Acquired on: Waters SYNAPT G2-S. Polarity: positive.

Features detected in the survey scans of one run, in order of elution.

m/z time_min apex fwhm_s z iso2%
550.432 8.90 2.2e4 26 1 16
655.254 8.90 9.9e3 30 1 88
639.291 8.90 9.1e3 30 1 13
329.131 8.90 8.8e3 26 2 -
283.224 8.90 7.7e3 17 - -
328.131 8.90 7.5e3 30 2 -
390.993 8.90 7.4e3 26 1 38
645.299 8.90 6.7e3 30 1 -
388.993 8.90 5.5e3 30 - -
601.334 8.90 5.5e3 30 1 -
659.251 8.90 3.6e3 30 - -
330.129 8.90 3.3e3 30 - -
745.225 8.90 1.1e3 25 - -
331.224 8.98 3.1e4 14 - -
323.198 8.98 4.4e3 17 - -
265.253 8.98 2.5e3 47 - -
421.271 8.98 2.2e3 34 - -
661.270 8.98 1.5e3 30 - -
350.267 9.05 4.5e4 14 - -
282.279 9.05 1.5e4 18 - -
309.204 9.05 4.4e3 18 - -
313.214 9.05 3.0e3 25 - -
427.211 9.05 2.3e3 26 - -
541.421 9.05 1.9e3 18 - -
421.291 9.05 1.8e3 89 - -
408.282 9.05 1.7e3 68 - -
109.101 9.05 1.4e3 107 - -
815.525 9.05 1.0e3 21 - -
297.240 9.13 6.0e4 16 1 -
341.266 9.13 2.8e4 18 - -
228.232 9.13 9.1e3 34 - -
580.425 9.13 6.3e3 21 1 -
241.884 9.13 4.7e3 110 - -
524.371 9.13 2.4e3 21 - -
663.888 9.13 2.3e3 13 2 -
310.311 9.13 1.6e3 30 - -
422.290 9.13 1.2e3 51 - -
434.297 9.13 1.2e3 34 - -
409.281 9.13 1.1e3 39 - -
587.549 9.19 1.9e4 26 1 9
565.567 9.19 9.8e3 25 1 -
305.246 9.19 3.0e3 39 - -
807.609 9.19 2.0e3 30 - -
733.556 9.19 2.0e3 60 - -
832.538 9.19 1.5e3 30 - -
307.224 9.19 1.2e3 30 - -
622.471 9.26 1.2e4 21 1 -
385.293 9.26 1.1e4 16 - -
429.319 9.26 1.0e4 16 - -
693.544 9.26 4.2e3 21 1 -
363.308 9.26 4.2e3 18 - -
709.517 9.26 3.4e3 26 1 -
237.169 9.26 1.3e3 71 - -
664.518 9.34 1.8e4 21 1 25
133.064 9.34 3.9e3 21 - -
351.252 9.34 3.2e3 26 - -
487.360 9.34 2.3e3 18 - -
777.538 9.34 1.4e3 26 - -
814.679 9.34 1.2e3 63 - -
311.256 9.40 1.4e5 18 1 -
355.282 9.40 3.6e4 18 1 -
703.574 9.40 6.9e3 55 1 19
327.230 9.40 6.8e3 18 - -
814.591 9.40 6.2e3 30 1 -
665.519 9.40 5.3e3 30 - -
371.255 9.40 5.1e3 14 - -
732.553 9.40 4.0e3 42 - -
399.251 9.40 3.9e3 26 - -
437.288 9.40 3.7e3 18 - -
306.279 9.40 3.4e3 12 - -
427.303 9.40 2.6e3 21 - -
433.297 9.40 2.3e3 51 2 -
828.495 9.40 1.9e3 63 1 -
804.591 9.40 1.8e3 144 1 -
788.616 9.49 1.1e5 47 1 16
814.632 9.49 9.6e4 42 1 16
758.569 9.49 5.1e4 55 1 -
810.599 9.49 5.0e4 39 1 -
782.568 9.49 4.6e4 47 1 -
811.669 9.49 3.6e4 51 1 -
836.614 9.49 3.3e4 34 1 22
806.569 9.49 3.2e4 56 1 -
808.582 9.49 2.3e4 51 1 -
796.584 9.49 2.2e4 72 1 -
762.598 9.49 2.2e4 46 1 9
780.552 9.49 2.1e4 42 1 -
784.582 9.49 2.0e4 51 1 -
282.279 9.49 2.0e4 14 - -
828.552 9.49 1.1e4 38 1 -
804.551 9.49 1.0e4 42 1 -
832.583 9.49 9.0e3 46 1 -
806.607 9.49 6.6e3 42 - -
122.964 9.49 6.4e3 72 - -
824.557 9.49 6.1e3 38 1 -
734.568 9.49 5.0e3 56 1 -
756.553 9.49 5.0e3 55 1 -
762.505 9.49 5.0e3 68 1 -
335.167 9.49 4.9e3 56 - -
655.566 9.49 4.7e3 72 1 -
818.565 9.49 4.6e3 37 1 -
800.550 9.49 4.2e3 38 1 -
844.525 9.49 4.1e3 59 1 -
820.525 9.49 4.0e3 56 1 -
420.289 9.49 3.7e3 60 2 -
778.538 9.49 3.1e3 39 - -
802.532 9.49 2.5e3 35 - -
830.510 9.49 2.5e3 55 1 -
751.527 9.49 2.5e3 43 1 -
337.182 9.49 2.5e3 64 - -
848.557 9.49 2.4e3 39 - -
739.509 9.49 2.3e3 81 - -
735.533 9.49 2.3e3 25 - -
411.285 9.49 2.3e3 55 - -
407.281 9.49 2.2e3 63 2 -
104.071 9.49 2.1e3 150 - -
534.391 9.49 2.1e3 67 - -
648.629 9.49 1.9e3 26 - -
832.528 9.49 1.8e3 43 - -
262.253 9.49 1.7e3 63 - -
313.273 9.49 1.7e3 26 - -
730.573 9.49 1.6e3 63 - -
745.621 9.49 1.5e3 51 - -
728.559 9.49 1.5e3 64 - -
673.576 9.49 1.5e3 25 - -
725.511 9.49 1.5e3 30 - -
755.540 9.49 1.4e3 38 - -
723.493 9.49 1.4e3 34 - -
721.476 9.49 1.4e3 59 - -
818.583 9.49 1.4e3 42 - -
265.272 9.49 1.0e3 42 - -
746.569 9.55 9.4e4 26 1 11
759.637 9.55 8.6e4 47 1 12
785.653 9.55 8.5e4 47 1 13
840.648 9.55 4.6e4 21 1 15
772.584 9.55 3.4e4 38 1 23
605.550 9.55 2.5e4 26 1 9
250.178 9.55 1.8e4 21 - -
798.597 9.55 1.3e4 33 1 -
826.572 9.55 1.2e4 38 1 29
786.505 9.55 9.3e3 42 1 -
362.303 9.55 9.2e3 17 - -
798.539 9.55 8.5e3 59 1 -
631.566 9.55 8.3e3 38 1 -
806.510 9.55 6.9e3 33 1 26
796.525 9.55 6.4e3 68 1 -
820.583 9.55 4.9e3 186 1 -
731.605 9.55 4.6e3 21 1 -
822.598 9.55 4.1e3 37 - -
371.819 9.55 3.8e3 51 2 -
816.547 9.55 3.2e3 38 1 -
782.509 9.55 3.0e3 38 - -
802.477 9.55 2.9e3 42 1 -
804.492 9.55 2.7e3 42 - -
789.523 9.55 2.4e3 39 - -
657.580 9.55 2.4e3 21 - -
282.221 9.55 2.4e3 26 - -
822.539 9.55 2.3e3 59 - -
398.277 9.55 2.2e3 55 2 -
834.544 9.55 1.6e3 30 - -
725.555 9.55 1.5e3 42 - -
778.479 9.55 1.5e3 43 - -
163.991 9.55 1.4e3 81 - -
748.526 9.55 1.3e3 72 - -
720.589 9.55 1.1e3 72 - -
773.519 9.55 1.0e3 21 - -
325.271 9.63 2.8e4 12 - -
784.524 9.63 6.6e3 26 1 -
236.168 9.63 5.0e3 195 - -
720.553 9.63 3.4e3 30 - -
609.485 9.63 3.3e3 25 - -
612.533 9.63 1.8e3 21 - -
800.562 9.63 1.7e3 35 - -
811.541 9.63 1.4e3 33 - -
625.463 9.63 1.4e3 30 - -
213.146 9.63 1.0e3 42 - -
369.298 9.69 3.0e4 17 - -
413.324 9.69 2.2e4 21 - -
780.590 9.69 9.7e3 25 - -
349.271 9.69 8.1e3 12 - -
170.096 9.69 7.8e3 179 1 -
683.501 9.69 6.2e3 17 - -
385.272 9.69 5.6e3 12 - -
667.526 9.69 5.5e3 30 1 -
802.568 9.69 2.2e3 42 1 -
285.221 9.69 1.6e3 30 - -
465.316 9.69 1.6e3 72 - -
194.118 9.69 1.1e3 225 - -
563.444 9.75 7.9e4 16 1 8
579.417 9.75 5.1e4 16 1 16
523.451 9.75 1.7e4 16 1 -
267.210 9.75 1.3e4 16 1 -
824.652 9.75 7.9e3 21 1 -
541.461 9.75 7.2e3 16 - -
586.519 9.75 5.5e3 16 - -
846.636 9.75 4.4e3 21 1 -
833.606 9.75 4.2e3 16 - -
589.459 9.75 3.3e3 16 - -
849.582 9.75 2.9e3 16 - -
605.433 9.75 2.2e3 16 - -
290.075 9.75 1.6e3 55 - -
802.581 9.75 1.4e3 29 - -
213.163 9.75 1.1e3 21 - -
772.622 9.75 1.1e3 26 - -
781.618 9.84 2.4e4 38 1 11
807.634 9.84 2.2e4 42 1 -
269.226 9.84 1.5e4 26 1 -
823.608 9.84 9.0e3 42 - -
833.651 9.84 7.9e3 52 1 -
371.317 9.84 7.8e3 56 - -
384.325 9.84 7.1e3 51 2 -
629.511 9.84 4.5e3 30 - -
849.623 9.84 4.4e3 33 - -
810.539 9.84 2.8e3 47 - -
722.546 9.84 2.2e3 30 - -
162.102 9.84 1.4e3 22 - -
301.075 9.84 1.1e3 63 - -
284.295 9.90 4.0e4 17 - -
645.485 9.90 6.5e3 21 1 -
308.207 9.90 1.2e3 200 - -
832.664 9.98 1.8e4 13 - -
848.637 9.98 9.4e3 13 - -
709.516 9.98 4.7e3 13 - -
773.653 10.04 9.4e4 12 1 14
802.632 10.04 4.1e4 17 1 13
795.635 10.04 3.1e4 12 1 15
824.615 10.04 2.1e4 17 - -
822.653 10.04 1.5e4 17 - -
840.587 10.04 1.2e4 17 1 22
378.325 10.04 9.9e3 12 2 -
828.648 10.04 6.6e3 21 1 22
776.616 10.04 4.4e3 22 1 -
839.630 10.04 3.5e3 17 - -
826.622 10.04 3.4e3 33 - -
736.562 10.04 2.4e3 17 - -
814.571 10.04 1.6e3 33 - -
848.543 10.04 1.1e3 63 - -
413.266 10.12 5.9e4 16 1 -
683.501 10.12 4.5e4 12 1 -
667.527 10.12 3.4e4 12 - -
429.240 10.12 1.5e4 16 - -
748.622 10.12 1.5e4 16 1 -
393.297 10.12 1.3e4 12 - -
770.603 10.12 1.2e4 12 - -
705.516 10.12 7.8e3 16 - -
808.650 10.12 5.2e3 12 - -
669.533 10.12 3.9e3 17 - -
831.694 10.12 3.3e3 21 - -
471.236 10.12 3.2e3 33 - -
487.210 10.12 3.0e3 34 - -
449.254 10.12 2.5e3 26 - -
787.579 10.12 2.2e3 12 - -
167.154 10.12 1.2e3 162 - -
103.956 10.18 2.6e4 170 1 47
144.982 10.18 1.6e4 170 - -
146.980 10.18 7.7e3 170 - -
805.679 10.18 2.7e3 16 - -
338.342 10.24 1.5e5 24 - -
398.341 10.24 2.4e4 24 2 -
363.302 10.24 1.2e3 29 - -
795.675 10.24 1.2e3 17 - -
349.286 10.24 1.2e3 17 - -
813.685 10.32 4.2e5 24 1 12
835.667 10.32 1.5e5 24 1 12
776.593 10.32 9.2e3 24 1 13
434.305 10.32 9.1e3 24 2 -
792.562 10.32 6.8e3 25 - -
836.167 10.32 4.5e3 17 1 -
612.608 10.32 3.8e3 21 1 -
652.600 10.32 2.6e3 21 1 -
841.144 10.32 2.6e3 17 1 -
425.300 10.32 2.4e3 43 2 -
370.307 10.32 1.2e3 21 - -
184.073 10.38 1.6e4 58 1 -
264.269 10.38 7.5e3 36 1 -
580.426 10.38 5.2e3 13 - -
441.298 10.38 2.8e3 17 - -
457.271 10.38 2.2e3 24 - -
567.348 10.46 4.6e3 13 - -
551.374 10.46 3.1e3 13 - -
823.160 10.46 2.9e3 21 - -
809.651 10.52 1.0e5 24 1 13
825.625 10.52 5.6e4 24 1 20
385.333 10.52 1.7e4 46 2 -
421.297 10.52 3.3e3 24 2 -
586.592 10.52 2.5e3 46 1 -
810.153 10.52 2.4e3 34 - -
412.293 10.52 2.3e3 41 2 -
828.137 10.52 1.5e3 29 - -
745.541 10.52 1.1e3 12 - -
787.669 10.61 2.4e5 37 1 11
684.570 10.61 1.5e4 20 - -
750.577 10.61 7.1e3 49 1 11
766.549 10.61 5.6e3 34 - -
626.582 10.61 2.0e3 29 1 -
815.132 10.61 1.6e3 16 - -
658.554 10.66 4.2e3 29 1 -
340.357 10.66 1.5e3 41 - -
633.485 10.72 5.0e4 12 - -
617.511 10.72 4.8e4 12 - -
659.501 10.72 4.4e4 20 1 18
643.527 10.72 3.9e4 15 1 10
602.587 10.72 2.0e4 17 1 13
339.289 10.72 1.5e4 12 - -
642.580 10.72 1.2e4 24 1 -
638.571 10.72 1.0e4 15 1 -
577.519 10.72 1.0e4 12 - -
603.535 10.72 7.4e3 15 1 -
620.597 10.72 5.6e3 12 - -
666.602 10.72 1.7e3 15 - -
816.648 10.80 2.5e4 24 1 15
838.630 10.80 1.4e4 25 1 16
685.517 10.80 7.7e3 17 1 19
780.553 10.80 4.8e3 37 1 -
669.543 10.80 4.1e3 20 - -
413.324 10.80 4.1e3 41 1 -
429.298 10.80 2.6e3 37 - -
547.210 10.80 2.2e3 29 1 -
269.226 10.80 2.0e3 17 - -
802.538 10.80 1.9e3 24 - -
515.263 10.80 1.2e3 37 - -
787.618 10.80 1.1e3 25 - -
750.407 10.86 3.5e4 12 - -
790.631 10.86 5.1e3 29 1 13
531.236 10.86 2.9e3 37 1 15
391.341 10.86 1.1e3 36 - -
553.390 10.94 3.5e5 25 - -
569.364 10.94 3.3e5 25 - -
806.570 11.00 1.6e4 17 1 -
844.525 11.00 9.3e3 17 1 -
828.550 11.00 8.8e3 17 1 -
842.664 11.00 6.3e3 29 1 19
832.583 11.00 3.4e3 17 1 -
812.614 11.00 2.9e3 24 - -
285.221 11.00 1.4e3 24 - -
685.517 11.14 6.5e3 17 1 -
670.551 11.14 3.7e3 20 - -
669.542 11.14 3.1e3 12 - -
563.443 11.14 2.2e3 17 - -
457.350 11.20 8.0e3 29 1 -
849.578 11.20 3.3e3 16 - -
830.568 11.20 1.5e3 29 1 -
150.128 11.20 1.3e3 223 - -
187.126 11.20 1.1e3 78 - -
452.394 11.20 1.1e3 29 - -
136.022 11.20 1.0e3 165 - -
782.568 11.28 1.0e4 20 1 -
804.552 11.28 4.8e3 17 1 -
820.526 11.28 4.3e3 20 1 27
567.554 11.28 4.1e3 29 - -
575.263 11.28 2.9e3 29 1 22
640.401 11.28 1.5e3 16 - -
480.426 11.28 1.1e3 29 - -
593.598 11.34 9.1e3 12 - -
473.324 11.34 3.3e3 37 1 12
591.237 11.34 2.8e3 34 1 32
767.555 11.34 1.6e3 24 - -
824.560 11.34 1.1e3 32 - -
281.051 11.42 2.7e3 17 - -
559.289 11.42 1.7e3 29 1 -
662.605 11.42 1.6e3 13 - -
705.504 11.42 1.0e3 32 - -
758.569 11.48 1.5e4 20 1 -
616.603 11.48 1.5e4 17 1 -
656.595 11.48 1.3e4 17 1 -
672.569 11.48 9.9e3 17 1 20
780.552 11.48 7.7e3 17 1 -
796.526 11.48 7.7e3 17 1 -
634.614 11.48 4.2e3 20 1 -
635.262 11.48 3.3e3 29 1 20
501.376 11.48 3.3e3 45 1 -
785.586 11.48 1.2e3 24 - -
789.597 11.48 1.1e3 34 1 -
590.587 11.56 2.0e4 12 - -
517.350 11.56 3.4e3 37 1 -
619.288 11.56 3.1e3 32 1 -
609.601 11.56 2.4e3 32 - -
290.075 11.56 1.6e3 78 - -
158.097 11.56 1.3e3 215 - -
351.099 11.56 1.1e3 65 - -
496.421 11.56 1.0e3 37 - -
563.422 11.62 6.4e3 15 - -
269.227 11.68 1.2e5 15 1 2
524.457 11.68 5.7e3 20 1 -
213.164 11.68 5.2e3 15 - -
199.148 11.68 3.9e3 12 - -
145.101 11.68 3.0e3 20 - -
201.164 11.68 2.8e3 12 - -
119.086 11.68 2.5e3 20 - -
175.148 11.68 2.5e3 12 - -
159.117 11.68 2.4e3 12 - -
157.102 11.68 2.3e3 12 - -
189.164 11.68 2.3e3 15 - -
187.148 11.68 2.2e3 12 - -
173.133 11.68 2.1e3 17 - -
227.179 11.68 2.0e3 12 - -
268.218 11.68 2.0e3 17 - -
267.211 11.68 1.9e3 12 - -
147.117 11.68 1.5e3 17 - -
107.086 11.68 1.2e3 15 - -
121.101 11.68 1.1e3 32 - -
